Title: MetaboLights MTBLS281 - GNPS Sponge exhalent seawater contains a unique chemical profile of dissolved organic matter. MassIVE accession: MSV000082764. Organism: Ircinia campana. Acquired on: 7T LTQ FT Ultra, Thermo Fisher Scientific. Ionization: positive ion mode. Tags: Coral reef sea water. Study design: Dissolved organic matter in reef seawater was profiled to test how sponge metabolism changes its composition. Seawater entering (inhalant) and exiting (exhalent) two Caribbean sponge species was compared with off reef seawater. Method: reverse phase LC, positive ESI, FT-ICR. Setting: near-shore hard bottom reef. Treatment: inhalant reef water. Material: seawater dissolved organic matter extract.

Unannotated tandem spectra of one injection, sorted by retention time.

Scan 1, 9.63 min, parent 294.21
<mzs>179.1123 189.0966 199.0283 213.0916 217.0027 223.1192 231.0876 241.1077 248.2179 249.1924 258.2340 259.1205 276.0998 277.1638</mzs>
<intensities>60 66 139 165 119 75 186 216 131 130 706 999 437 136</intensities>

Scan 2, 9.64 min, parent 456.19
<mzs>220.1389 334.2371 392.2358 393.2016 394.1864 395.2385 411.2479 412.2117 413.2034 419.2285 420.1703 437.1604 438.1296 439.1128</mzs>
<intensities>168 162 126 428 778 181 323 474 119 141 161 410 999 307</intensities>

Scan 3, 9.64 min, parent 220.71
<mzs>146.0731 161.1058 174.0233 174.9437 176.0727 177.1061 178.0821 178.9919 191.1433 192.0446 193.1054 202.0581 203.0231 204.1083</mzs>
<intensities>139 93 128 221 137 205 249 223 109 176 161 999 964 139</intensities>

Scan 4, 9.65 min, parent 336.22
<mzs>272.1148 290.2269 292.1878 300.1151 318.2354 319.1010</mzs>
<intensities>195 117 55 115 999 70</intensities>

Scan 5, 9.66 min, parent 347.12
<mzs>287.1116 288.1106 300.3261 301.0618 302.1875 303.2171 311.1436 316.1595 317.1292 318.2105 319.2387 328.1886 329.0997 330.0251</mzs>
<intensities>83 68 107 213 117 117 112 73 128 115 163 517 999 151</intensities>

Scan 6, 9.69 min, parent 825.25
<mzs>515.9167 745.0163 763.1128 778.8803 781.0482 788.6675 789.1742 793.3770 795.2024 798.5345 806.3930 807.1506 808.1526 815.6684</mzs>
<intensities>44 77 86 54 195 83 172 77 231 52 241 999 68 64</intensities>

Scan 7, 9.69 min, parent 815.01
<mzs>760.9496 765.8770 770.3562 771.1914 778.2065 779.1575 784.3302 785.3851 793.9277 796.1642 796.7275 797.2952 798.1094 799.2985</mzs>
<intensities>91 68 189 95 122 111 191 62 62 999 385 437 54 74</intensities>

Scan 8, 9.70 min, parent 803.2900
<mzs>562.1502 686.4693 705.0419 737.8735 748.9280 758.6620 759.2878 767.1716 773.3455 784.0435 785.1353 786.1391 786.8336 788.0099</mzs>
<intensities>45 57 48 45 72 236 147 179 54 92 999 76 52 78</intensities>

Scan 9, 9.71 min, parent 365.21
<mzs>146.9824 187.0690 231.0891 281.1905 309.1945 319.1333 320.1784 321.2353 322.1524 329.0747 335.1546 346.3202 347.1319 348.2019</mzs>
<intensities>197 233 527 876 122 181 127 807 156 144 97 290 999 600</intensities>

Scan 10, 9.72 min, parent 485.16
<mzs>423.1757 425.2270 438.1775 439.2169 440.2509 441.2155 448.3235 449.1204 454.1980 455.2498 466.1549 467.1692 468.1545 475.9567</mzs>
<intensities>70 65 81 106 129 175 58 105 112 104 498 999 133 78</intensities>

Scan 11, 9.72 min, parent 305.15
<mzs>205.1009 244.2278 245.0390 245.9973 258.1336 259.0518 260.1687 261.0892 268.9924 272.7658 275.0847 277.1449 286.2397 287.1024</mzs>
<intensities>588 54 133 85 127 190 132 109 110 54 304 90 410 999</intensities>

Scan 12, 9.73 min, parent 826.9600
<mzs>718.2887 745.8728 764.2675 778.1888 782.4052 783.2198 790.2422 791.2569 795.6149 796.4477 807.6544 808.3373 809.2504 811.3135</mzs>
<intensities>118 81 161 72 198 210 171 67 96 67 130 999 653 69</intensities>
